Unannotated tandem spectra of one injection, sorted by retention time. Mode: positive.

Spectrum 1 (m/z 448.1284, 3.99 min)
<pre>
150.0547,5
180.1016,5
336.0031,23
336.0512,5
345.0160,10
350.0548,5
374.0554,6
392.0658,100
393.0687,13
430.2235,6
431.1219,8
448.1286,54
</pre>

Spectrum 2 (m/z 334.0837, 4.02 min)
<pre>
81.0698,4
133.0646,6
158.9737,9
177.0907,12
234.1485,11
252.0303,7
270.0419,66
271.0446,5
288.0523,65
289.0542,5
293.0577,100
294.0607,9
299.1270,6
311.0682,18
317.1376,9
334.0837,15
</pre>

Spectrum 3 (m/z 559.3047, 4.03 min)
<pre>
151.0726,31
163.0724,35
165.0881,57
177.0880,74
191.0700,11
193.0495,11
195.0987,88
207.0986,100
219.0649,12
227.1246,14
239.1247,27
253.1402,11
269.1351,25
283.1509,37
301.1611,16
321.0750,31
427.1169,19
451.1170,12
456.1211,28
469.1275,14
471.1023,20
472.1132,24
479.1118,49
480.1160,14
482.0989,50
489.1169,25
497.1226,19
515.1331,15
</pre>

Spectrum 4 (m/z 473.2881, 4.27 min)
<pre>
69.0699,44
71.0491,100
81.0698,54
83.0490,39
83.0854,40
86.0963,51
93.0698,43
95.0854,59
97.0647,72
107.0854,51
109.0646,45
109.1011,61
111.0803,71
119.0853,37
121.1010,58
123.0803,51
137.0959,43
173.0958,53
174.0674,52
189.0905,55
219.1005,51
229.1219,50
281.1525,54
289.0712,60
367.1895,43
385.2005,38
437.2698,39
455.2789,42
</pre>

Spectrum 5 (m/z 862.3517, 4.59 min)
<pre>
336.0031,13
345.0157,5
374.0551,4
392.0655,93
393.0683,10
448.1280,100
449.1310,14
</pre>

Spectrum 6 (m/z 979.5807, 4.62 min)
<pre>
100.1119,4
251.1361,5
351.1881,10
365.2036,30
376.2198,5
416.2874,7
430.3029,4
439.2301,6
460.2773,48
461.2804,7
474.2928,15
478.2876,17
563.3398,100
564.3430,16
</pre>

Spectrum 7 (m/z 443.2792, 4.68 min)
<pre>
81.0716,8
85.0666,16
86.0982,21
95.0510,9
95.0874,11
107.0875,11
109.1032,9
113.0617,13
121.0669,16
123.0825,17
137.0984,12
139.1139,12
165.0907,8
173.0984,9
179.1064,10
227.1427,12
265.1584,15
270.2061,12
283.1693,25
302.1745,17
311.1999,21
329.2111,11
389.2460,15
407.2572,74
408.2608,12
425.2674,100
426.2715,19
443.2781,73
</pre>

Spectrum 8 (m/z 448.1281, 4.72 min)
<pre>
203.1792,5
297.2206,5
300.0688,5
328.0635,6
329.0660,4
334.9951,4
336.0034,23
344.0583,6
345.0157,11
350.0549,5
374.0551,6
392.0657,100
393.0688,11
393.2774,10
411.2872,61
412.2914,22
429.2973,14
430.3025,5
448.1291,56
</pre>

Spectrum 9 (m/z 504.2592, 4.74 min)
<pre>
306.1121,8
307.1155,16
308.1183,4
340.1538,20
352.1905,4
354.1691,9
372.1800,10
384.2170,7
386.1944,4
400.2177,4
404.2062,29
426.2256,4
428.2059,50
429.2096,6
442.2193,7
454.2220,5
460.2324,100
461.2357,14
472.2326,13
486.2444,11
504.2567,80
</pre>

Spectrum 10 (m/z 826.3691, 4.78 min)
<pre>
336.0031,9
365.2038,7
376.0841,7
378.0989,5
392.0657,69
393.0684,9
406.0939,84
407.0969,11
448.1282,54
449.1315,8
492.3036,4
539.1959,10
570.2136,100
571.2168,19
629.2633,16
630.2673,4
</pre>

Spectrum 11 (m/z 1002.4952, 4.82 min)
<pre>
70.0651,4
100.1119,16
184.1330,5
212.1278,8
224.1641,39
321.0887,4
338.0791,7
392.0654,7
410.1727,4
418.1806,6
436.1903,5
448.1262,5
452.3106,6
476.1953,6
503.2317,4
535.2568,18
608.2856,83
609.2880,12
617.2607,7
702.3262,100
703.3294,18
</pre>

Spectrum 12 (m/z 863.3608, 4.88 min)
<pre>
336.0034,13
345.0159,5
392.0657,97
393.0684,12
394.0435,5
425.1271,5
448.1283,100
449.1320,13
469.1537,11
576.2271,9
604.2221,14
622.2319,15
666.2585,11
</pre>

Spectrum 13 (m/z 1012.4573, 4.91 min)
<pre>
311.0440,7
336.0037,13
358.1216,8
388.0832,41
389.0907,35
392.0656,98
402.0985,13
408.1738,12
413.0760,14
426.1845,17
438.1842,30
446.1316,8
448.1281,85
458.1619,64
459.1657,8
526.2250,13
587.2665,9
588.3374,17
604.2705,7
605.2784,19
607.2947,15
617.2773,8
623.2885,8
635.2885,100
636.2921,21
653.2991,92
654.3027,19
694.3256,10
</pre>

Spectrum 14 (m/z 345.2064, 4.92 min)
<pre>
81.0698,21
95.0490,55
95.0854,20
97.0647,22
105.0698,28
107.0854,28
109.1010,19
119.0854,22
121.1010,34
123.0439,74
133.1009,16
141.0545,56
145.1010,80
147.1166,93
159.1167,49
173.1321,15
185.1323,17
187.1479,54
203.1428,18
205.1584,26
225.1271,16
243.1378,18
281.1894,19
287.1638,43
291.1735,19
299.1998,16
309.1842,46
327.1950,100
</pre>

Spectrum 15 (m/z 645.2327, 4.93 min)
<pre>
163.0723,8
177.0880,13
207.0986,16
283.1508,7
336.0034,16
345.0158,6
374.0551,4
392.0656,94
393.0684,9
448.1281,100
449.1312,11
</pre>

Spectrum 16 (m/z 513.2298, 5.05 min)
<pre>
109.0283,17
137.0232,9
163.0724,37
167.0336,9
177.0881,100
207.0986,30
255.0987,11
271.0936,6
285.1086,6
299.0883,14
301.1039,6
329.0987,67
330.1015,5
343.1144,14
345.1303,4
373.1242,8
375.1405,22
387.2138,4
405.1509,86
406.1543,10
423.1617,5
</pre>

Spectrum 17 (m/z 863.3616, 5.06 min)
<pre>
336.0033,13
345.0154,5
374.0552,4
392.0657,100
393.0685,11
394.0433,4
425.1270,6
448.1285,90
449.1321,12
469.1535,11
576.2271,10
604.2221,13
622.2317,15
666.2584,14
</pre>

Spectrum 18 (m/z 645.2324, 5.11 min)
<pre>
177.0880,5
207.0985,6
336.0033,17
345.0158,7
374.0553,5
392.0656,100
393.0685,9
448.1281,89
449.1312,10
</pre>

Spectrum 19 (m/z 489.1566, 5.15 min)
<pre>
336.0032,20
345.0159,10
350.0548,4
374.0551,6
392.0654,100
393.0684,12
448.1280,73
449.1311,11
</pre>

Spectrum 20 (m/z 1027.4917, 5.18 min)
<pre>
336.0032,12
345.0157,4
392.0654,94
393.0681,6
448.1279,100
449.1310,6
633.2806,6
830.3848,9
1027.4896,5
</pre>

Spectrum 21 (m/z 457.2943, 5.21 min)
<pre>
69.0699,51
71.0491,66
81.0698,85
83.0854,44
93.0698,51
95.0854,96
97.0647,41
99.0803,57
107.0854,65
109.0646,56
109.1010,52
111.0803,49
119.0854,44
121.1010,53
123.1166,68
133.1009,41
173.0958,62
189.0908,64
212.0891,41
273.0756,52
283.1683,40
288.1589,70
309.1418,96
325.1781,56
421.2290,100
439.2421,58
439.2852,72
457.2937,87
</pre>

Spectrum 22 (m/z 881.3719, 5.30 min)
<pre>
314.1870,8
326.0552,7
336.0031,15
345.0163,5
374.0554,4
392.0656,100
393.0685,11
448.1281,81
449.1312,12
521.2258,6
535.1879,10
549.2085,10
563.2182,6
577.2343,11
578.2415,11
593.1934,11
604.2203,4
607.2093,6
622.2316,91
623.2347,21
640.2427,10
666.2592,5
684.2679,20
685.2720,6
</pre>

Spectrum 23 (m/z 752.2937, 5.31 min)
<pre>
392.0655,18
448.1281,16
526.1878,4
554.1825,19
555.1895,100
556.1926,21
</pre>

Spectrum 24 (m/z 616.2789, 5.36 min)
<pre>
301.1882,4
310.1730,5
362.1041,6
392.0738,4
393.0759,5
419.1751,100
420.1783,12
499.3251,4
588.3726,9
</pre>

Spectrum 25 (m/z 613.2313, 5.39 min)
<pre>
274.0645,13
276.0800,19
277.0867,4
294.0909,10
307.0131,70
308.0163,6
334.0730,5
335.0080,39
352.1120,10
363.0754,17
370.1219,4
380.1110,6
391.0705,100
392.0757,24
398.1165,36
399.1198,5
409.0811,8
416.1272,63
417.1317,11
432.0963,9
455.1747,6
473.1851,35
474.1883,7
613.2314,86
</pre>

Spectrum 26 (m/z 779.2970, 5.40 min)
<pre>
277.0878,8
309.0780,6
336.0033,14
345.0160,6
374.0553,4
391.0582,5
392.0656,100
393.0685,12
417.1349,14
435.1449,5
448.1282,95
449.1313,14
</pre>

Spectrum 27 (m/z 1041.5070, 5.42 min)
<pre>
336.0029,12
345.0156,4
392.0652,97
393.0680,8
448.1276,100
449.1306,10
647.2955,6
844.3987,9
1041.5046,5
</pre>

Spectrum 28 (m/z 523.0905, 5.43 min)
<pre>
345.0046,5
346.0123,3
362.0074,13
363.0139,4
397.0238,4
411.0138,7
424.0103,3
428.0183,4
466.0211,6
467.0287,57
468.0317,7
505.1056,5
523.0916,100
</pre>

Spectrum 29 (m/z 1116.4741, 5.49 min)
<pre>
467.0284,29
523.0911,100
524.0940,12
</pre>

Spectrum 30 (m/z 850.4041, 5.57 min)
<pre>
336.0033,11
345.0157,4
392.0655,85
393.0684,10
448.1281,100
449.1312,14
</pre>

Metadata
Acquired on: Q Exactive
Preparation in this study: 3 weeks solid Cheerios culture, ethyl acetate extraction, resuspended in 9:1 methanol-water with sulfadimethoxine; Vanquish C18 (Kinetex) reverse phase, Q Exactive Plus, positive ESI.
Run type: pooled QC
Method: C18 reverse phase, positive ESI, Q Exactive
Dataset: Chemical and Genetic Fungal Diversity
MassIVE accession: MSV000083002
